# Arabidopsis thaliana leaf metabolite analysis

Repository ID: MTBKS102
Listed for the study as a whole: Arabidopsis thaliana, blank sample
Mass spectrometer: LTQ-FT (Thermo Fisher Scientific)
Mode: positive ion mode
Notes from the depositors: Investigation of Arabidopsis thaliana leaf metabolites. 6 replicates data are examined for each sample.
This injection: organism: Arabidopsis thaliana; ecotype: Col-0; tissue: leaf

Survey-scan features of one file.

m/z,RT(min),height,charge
358.102,9.55,2.3e4,-
913.049,9.56,3.9e4,-
1103.703,9.56,2.7e4,-
817.129,9.56,2.5e4,-
491.975,9.56,2.5e4,-
929.023,9.56,2.2e4,-
1028.939,9.56,2.0e4,2
928.014,9.56,2.0e4,-
236.184,9.56,1.8e4,-
461.041,9.56,1.0e4,-
276.003,9.56,9.6e3,-
517.029,9.58,2.0e4,-
455.073,9.58,1.1e4,-
358.093,9.58,9.9e3,-
476.002,9.61,2.1e4,-
1126.684,9.64,9.2e3,-
460.043,9.64,7.8e3,-
609.264,9.64,7.2e3,-
249.206,9.66,1.7e4,-
1139.652,9.69,2.0e4,-
668.029,9.69,1.1e4,-
249.206,9.72,1.8e4,-
377.041,9.75,1.1e4,-
1123.625,9.75,8.7e3,-
249.206,9.76,1.4e4,-
437.972,9.78,1.3e4,-
424.093,9.78,6.0e3,-
311.995,9.84,2.1e4,-
309.004,9.84,1.1e4,-
609.264,9.84,7.7e3,-
307.996,9.84,7.6e3,-
376.042,9.89,1.1e4,-
230.990,9.89,8.9e3,-
210.060,9.90,1.7e4,-
215.016,9.92,1.7e4,-
249.206,9.92,1.7e4,-
423.008,9.92,1.7e4,-
811.418,9.93,3.8e4,-
236.184,9.93,1.8e4,-
811.920,9.93,1.4e4,-
404.035,9.95,3.7e4,-
407.031,9.96,1.9e4,-
1123.620,9.96,5.7e3,-
407.043,9.98,2.1e4,-
599.057,9.98,1.3e4,-
210.061,9.99,2.3e4,-
540.946,10.01,2.1e4,-
230.990,10.01,1.3e4,-
437.977,10.01,7.7e3,-
215.016,10.02,1.8e4,-
616.039,10.02,1.6e4,-
376.042,10.15,8.0e3,-
332.134,10.16,2.4e4,-
249.206,10.18,1.7e4,-
423.008,10.19,9.3e3,-
540.612,10.21,2.5e4,-
236.184,10.21,2.0e4,-
552.051,10.22,7.7e3,-
249.206,10.24,1.3e4,-
249.206,10.29,2.0e4,-
1139.651,10.30,1.9e4,1
236.184,10.30,1.6e4,-
1123.623,10.30,1.2e4,-
1125.684,10.39,3.2e4,-
424.106,10.39,1.4e4,-
379.038,10.39,1.1e4,-
810.946,10.39,6.1e3,-
424.093,10.39,6.1e3,-
236.184,10.44,1.7e4,-
366.096,10.47,1.4e4,-
377.041,10.49,1.7e4,-
540.947,10.49,1.3e4,-
1120.727,10.49,1.1e4,-
810.386,10.50,5.3e3,-
249.206,10.52,1.9e4,-
609.264,10.58,7.5e3,-
610.294,10.58,5.8e3,-
425.105,10.61,1.3e4,-
215.016,10.61,1.1e4,-
953.448,10.65,1.2e4,-
810.888,10.65,7.6e3,-
210.061,10.67,1.0e4,-
215.016,10.68,1.5e4,-
308.021,10.70,3.0e4,-
404.035,10.70,1.8e4,-
437.973,10.73,2.8e4,-
249.206,10.73,1.8e4,-
407.043,10.73,1.7e4,-
407.030,10.73,1.5e4,-
379.038,10.75,1.4e4,-
409.019,10.76,3.4e4,-
311.995,10.76,2.1e4,-
230.990,10.76,8.5e3,-
308.021,10.78,2.1e4,-
616.038,10.79,1.6e4,-
249.207,10.79,1.2e4,-
423.008,10.82,1.4e4,-
376.041,10.85,1.7e4,-
378.039,10.85,1.4e4,-
235.182,10.87,1.8e4,-
811.919,10.88,1.6e4,-
810.386,10.88,5.3e3,-
271.188,11.02,9.8e3,-
309.004,11.04,1.1e4,-
1141.656,11.04,9.8e3,-
1123.710,11.04,9.0e3,-
1120.729,11.04,8.3e3,-
378.039,11.05,7.0e3,-
1147.756,11.07,8.9e3,-
308.002,11.10,2.6e4,-
1104.701,11.13,1.0e4,-
1124.626,11.13,6.5e3,-
311.001,11.15,9.4e3,-
249.206,11.21,1.9e4,-
1141.654,11.22,1.1e4,-
1146.757,11.22,7.5e3,-
1064.221,11.25,1.0e4,-
307.085,11.28,1.1e4,-
810.384,11.32,9.0e3,-
609.290,11.33,1.1e4,-
249.206,11.39,1.8e4,-
953.416,11.41,1.2e4,-
236.184,11.42,2.0e4,-
311.997,11.47,5.0e3,-
540.612,11.50,1.3e4,-
271.188,11.50,1.1e4,-
609.264,11.50,8.9e3,-
311.001,11.50,6.8e3,-
309.993,11.58,6.2e3,-
311.995,11.59,2.5e4,-
236.184,11.59,1.9e4,-
810.387,11.59,7.8e3,-
1147.756,11.62,9.2e3,-
249.206,11.64,2.1e4,-
540.948,11.64,6.5e3,-
377.041,11.70,1.7e4,-
235.183,11.73,1.6e4,-
609.263,11.76,7.6e3,-
607.265,11.76,7.4e3,-
1126.685,11.78,1.3e4,-
610.294,11.78,9.8e3,-
1120.729,11.78,8.7e3,-
376.031,11.78,5.6e3,-
311.997,11.79,4.6e3,-
249.206,11.81,1.5e4,-
271.188,11.84,9.7e3,-
236.184,11.85,2.0e4,-
1101.643,11.85,5.4e3,-
611.287,11.87,1.1e4,-
378.039,11.89,8.8e3,-
1146.754,11.92,8.8e3,-
1140.655,11.96,3.1e4,-
309.004,11.96,1.1e4,-
311.995,12.04,1.4e4,-
236.184,12.06,2.3e4,-
378.039,12.06,1.4e4,-
810.387,12.06,6.4e3,-
271.188,12.09,8.9e3,-
379.038,12.13,1.7e4,-
1141.658,12.13,1.4e4,-
609.263,12.13,6.9e3,-
540.612,12.16,2.7e4,3
1120.732,12.16,7.3e3,-
309.993,12.18,6.1e3,-
268.104,12.19,3.6e4,-
249.206,12.24,2.0e4,-
376.041,12.24,1.7e4,-
1126.686,12.24,9.1e3,-
311.997,12.24,6.5e3,-
235.182,12.32,2.6e4,-
810.385,12.33,6.3e3,-
1101.643,12.35,8.0e3,-
311.995,12.41,2.5e4,-
249.206,12.41,1.9e4,-
372.114,12.42,1.5e4,-
311.001,12.42,1.2e4,-
1124.625,12.42,6.3e3,-
1146.757,12.44,1.1e4,-
1120.727,12.44,9.5e3,-
308.003,12.47,1.4e4,-
611.287,12.47,1.1e4,-
378.028,12.47,6.7e3,-
380.032,12.52,3.6e4,-
376.042,12.52,1.7e4,-
609.263,12.52,9.5e3,-
380.301,12.55,1.8e4,-
1103.702,12.61,2.1e4,-
1141.659,12.61,1.5e4,-
540.612,12.70,2.2e4,-
307.996,12.70,7.2e3,-
953.421,12.75,1.3e4,-
376.031,12.75,3.9e3,-
236.184,12.79,2.0e4,-
1101.643,12.79,7.5e3,-
309.992,12.79,4.9e3,-
609.290,12.89,1.4e4,-
818.411,12.89,7.7e3,-
810.889,12.89,7.3e3,-
1102.644,12.89,5.5e3,-
609.264,12.90,6.9e3,-
249.206,12.95,1.6e4,-
438.117,12.95,1.3e4,-
236.184,12.98,2.8e4,-
810.386,12.98,6.2e3,-
540.946,13.07,9.9e3,-
249.206,13.10,1.6e4,-
378.039,13.13,9.0e3,-
309.004,13.16,1.0e4,-
378.028,13.16,5.8e3,-
235.170,13.21,3.4e3,-
811.919,13.26,1.7e4,-
376.042,13.26,1.7e4,-
236.184,13.27,2.0e4,-
249.206,13.27,1.9e4,-
271.188,13.30,1.2e4,-
309.004,13.30,1.0e4,-
1139.652,13.35,3.2e4,-
953.421,13.35,1.4e4,-
311.001,13.35,1.0e4,-
818.410,13.35,7.0e3,-
342.141,13.38,1.6e4,-
236.184,13.44,2.6e4,-
1120.728,13.44,1.0e4,-
609.264,13.44,8.5e3,-
810.387,13.44,7.4e3,-
307.996,13.44,7.1e3,-
249.206,13.46,1.5e4,-
1101.642,13.46,5.4e3,-
1146.754,13.52,1.1e4,-
351.001,13.55,1.2e4,-
242.036,13.61,1.3e4,-
335.029,13.63,2.1e4,-
540.612,13.63,1.8e4,3
349.993,13.63,1.7e4,-
376.042,13.63,1.3e4,-
483.066,13.64,4.1e4,1
611.287,13.64,9.6e3,-
309.999,13.66,4.1e4,-
321.040,13.66,2.5e4,-
378.039,13.66,1.1e4,-
1147.756,13.69,1.0e4,-
282.155,13.70,1.4e4,-
311.995,13.72,2.6e4,-
1141.657,13.72,8.7e3,-
249.206,13.73,1.7e4,-
249.206,13.81,1.9e4,-
235.178,13.82,1.4e4,-
378.039,13.82,9.4e3,-
323.069,13.87,1.2e4,-
607.265,13.89,7.3e3,-
377.042,13.90,1.7e4,-
311.001,13.90,1.2e4,-
310.000,13.90,1.2e4,-
810.387,13.90,9.6e3,-
1125.719,13.90,6.7e3,-
1125.629,13.90,4.9e3,-
534.088,13.92,1.7e4,-
249.206,13.95,1.7e4,-
271.188,13.96,1.1e4,-
611.287,13.98,9.7e3,-
311.995,13.99,2.5e4,-
1120.730,13.99,1.6e4,-
309.004,13.99,1.2e4,-
378.028,13.99,5.3e3,-
376.041,14.01,1.2e4,-
311.997,14.13,4.2e3,-
236.184,14.18,2.4e4,-
378.039,14.18,1.2e4,-
610.295,14.18,6.3e3,-
325.139,14.19,1.5e4,-
249.206,14.24,1.6e4,-
540.947,14.26,1.2e4,-
380.032,14.36,3.2e4,-
376.032,14.36,7.0e3,-
438.117,14.43,2.1e4,-
378.040,14.46,8.8e3,-
309.993,14.46,4.9e3,-
311.001,14.50,1.1e4,-
236.184,14.53,2.1e4,-
1141.659,14.53,7.2e3,-
378.028,14.55,7.2e3,-
376.031,14.55,7.1e3,-
271.188,14.58,1.2e4,-
398.069,14.58,8.6e3,-
810.386,14.63,5.7e3,-
249.206,14.64,1.9e4,-
1101.643,14.64,7.9e3,-
271.188,14.67,1.1e4,-
249.206,14.72,1.8e4,-
810.887,14.73,7.5e3,-
1146.750,14.73,6.2e3,-
1101.641,14.81,5.6e3,-
376.042,14.83,1.6e4,-
540.612,14.83,1.4e4,-
611.288,14.83,1.3e4,-
810.387,14.83,7.9e3,-
378.039,14.91,9.4e3,-
307.996,14.91,7.2e3,-
235.182,14.92,2.8e4,-
438.118,14.95,1.9e4,-
811.441,14.98,5.0e3,-
540.946,15.01,1.2e4,-
611.288,15.01,8.6e3,-
376.031,15.03,5.3e3,-
249.208,15.09,5.7e3,-
249.206,15.10,1.9e4,-
1147.758,15.10,6.1e3,-
385.106,15.15,2.7e4,-
311.995,15.18,2.3e4,-
376.042,15.18,1.1e4,-
311.001,15.20,1.1e4,-
378.039,15.21,9.4e3,-
376.031,15.21,7.2e3,-
1146.752,15.24,1.2e4,-
540.612,15.27,9.7e3,-
611.287,15.27,8.4e3,-
309.004,15.29,1.0e4,-
810.888,15.29,7.9e3,-
309.999,15.34,4.0e4,-
953.424,15.38,1.2e4,-
271.188,15.44,1.3e4,-
380.032,15.47,2.2e4,-
310.000,15.47,1.7e4,-
810.387,15.47,9.4e3,-
235.183,15.49,2.0e4,-
309.994,15.49,5.5e3,-
416.118,15.52,1.5e4,-
432.114,15.53,4.0e4,-
478.192,15.53,1.6e4,-
226.071,15.56,3.0e4,-
1139.651,15.56,3.0e4,1
657.082,15.56,2.5e4,-
378.039,15.56,1.3e4,-
311.997,15.56,8.7e3,-
236.184,15.58,2.2e4,-
437.050,15.58,1.9e4,-
467.012,15.58,1.6e4,-
226.070,15.58,1.2e4,-
229.032,15.58,1.1e4,-
451.039,15.61,1.7e4,-
385.106,15.64,2.7e4,-
309.004,15.66,1.6e4,-
226.071,15.70,3.7e4,-
438.117,15.70,2.8e4,-
236.184,15.70,1.6e4,-
1123.733,15.73,8.3e3,-
236.184,15.75,2.5e4,-
380.032,15.84,2.6e4,-
810.387,15.84,1.2e4,-
812.419,15.84,5.7e3,-
438.118,15.87,2.9e4,-
249.206,15.87,2.0e4,-
810.884,15.93,9.8e3,-
249.208,15.99,5.0e3,-
611.286,16.01,9.9e3,-
380.032,16.03,3.1e4,-
249.206,16.03,1.7e4,-
540.612,16.04,1.7e4,3
271.188,16.07,1.3e4,-
380.036,16.10,4.9e3,-
307.996,16.12,4.8e3,-
485.213,16.16,8.1e3,-
1141.659,16.16,7.8e3,-
342.116,16.20,1.3e4,-
1139.651,16.21,2.7e4,-
307.996,16.24,7.5e3,-
249.206,16.26,1.8e4,-
818.412,16.35,1.1e4,-
1146.753,16.36,1.3e4,-
438.118,16.38,1.3e4,-
236.184,16.39,2.0e4,-
249.206,16.41,1.5e4,-
609.264,16.41,9.4e3,-
378.028,16.41,7.1e3,-
271.188,16.43,1.0e4,-
311.995,16.49,2.1e4,-
309.004,16.49,1.0e4,-
378.039,16.52,8.5e3,-
249.206,16.58,1.8e4,-
376.042,16.58,1.7e4,-
540.946,16.58,9.4e3,-
380.036,16.58,5.0e3,-
810.887,16.59,5.0e3,-
249.207,16.61,5.2e3,-
1147.758,16.63,9.9e3,-
311.995,16.67,2.2e4,-
377.041,16.67,2.1e4,-
249.206,16.70,1.7e4,-
1101.642,16.75,7.8e3,-
540.612,16.76,8.1e3,3
810.386,16.76,7.0e3,-
249.206,16.84,1.6e4,-
236.184,16.86,2.6e4,-
376.042,16.86,1.7e4,-
810.889,16.86,6.5e3,-
309.993,16.87,8.7e3,-
1146.752,16.89,9.8e3,-
240.050,16.96,1.2e4,-
240.050,16.99,3.0e4,-
811.919,17.04,2.3e4,-
